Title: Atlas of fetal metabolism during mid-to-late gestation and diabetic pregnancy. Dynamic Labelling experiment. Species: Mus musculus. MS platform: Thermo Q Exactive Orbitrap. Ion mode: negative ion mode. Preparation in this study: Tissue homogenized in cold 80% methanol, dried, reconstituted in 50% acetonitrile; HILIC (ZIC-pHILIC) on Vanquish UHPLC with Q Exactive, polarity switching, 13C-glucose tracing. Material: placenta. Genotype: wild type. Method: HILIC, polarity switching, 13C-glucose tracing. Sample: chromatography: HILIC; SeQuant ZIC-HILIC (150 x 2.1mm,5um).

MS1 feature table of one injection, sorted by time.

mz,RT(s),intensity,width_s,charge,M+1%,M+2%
145.0654,446,9.3e4,16,-,-,-
253.0014,446,8.2e4,13,-,-,-
319.0776,446,7.5e4,13,-,-,-
337.0895,446,6.2e4,28,-,-,-
145.0682,446,4.7e4,13,-,-,-
180.0864,446,4.4e4,16,-,-,-
213.0766,446,2.4e4,29,-,-,-
471.0691,450,3.1e5,16,-,-,-
150.0217,450,2.9e5,19,-,-,-
125.0343,450,2.6e5,16,-,-,-
493.0510,450,2.3e5,10,-,-,-
114.0183,450,2.2e5,16,-,-,-
356.1486,450,1.8e5,13,-,-,-
109.0394,450,1.8e5,16,-,-,-
365.1343,450,1.8e5,16,-,-,-
146.0576,450,1.5e5,16,-,-,-
101.0707,450,1.3e5,16,-,-,-
159.0286,450,1.3e5,16,-,-,-
298.0279,450,1.2e5,23,-,-,-
106.0397,450,1.1e5,32,-,-,-
276.0848,450,1.1e5,16,-,-,-
399.0939,450,8.6e4,20,-,-,-
297.9717,450,7.5e4,35,-,-,-
107.0237,450,5.9e4,16,-,-,-
187.1075,450,5.7e4,13,-,-,-
336.0926,450,5.6e4,16,-,-,-
296.0979,450,5.6e4,16,-,-,-
152.0284,450,5.4e4,16,-,-,-
361.0915,450,4.8e4,13,-,-,-
193.0342,450,4.2e4,19,-,-,-
115.9195,450,3.7e4,13,-,-,-
82.0285,450,3.7e4,19,-,-,-
305.0633,450,3.5e4,16,-,-,-
95.0237,450,3.0e4,16,-,-,-
132.0552,450,3.0e4,67,-,-,-
130.0215,450,2.9e4,13,-,-,-
191.0549,450,2.6e4,19,-,-,-
267.0716,453,2.6e5,16,-,-,-
245.0118,453,1.4e5,13,-,-,-
424.0322,453,1.4e5,13,-,-,-
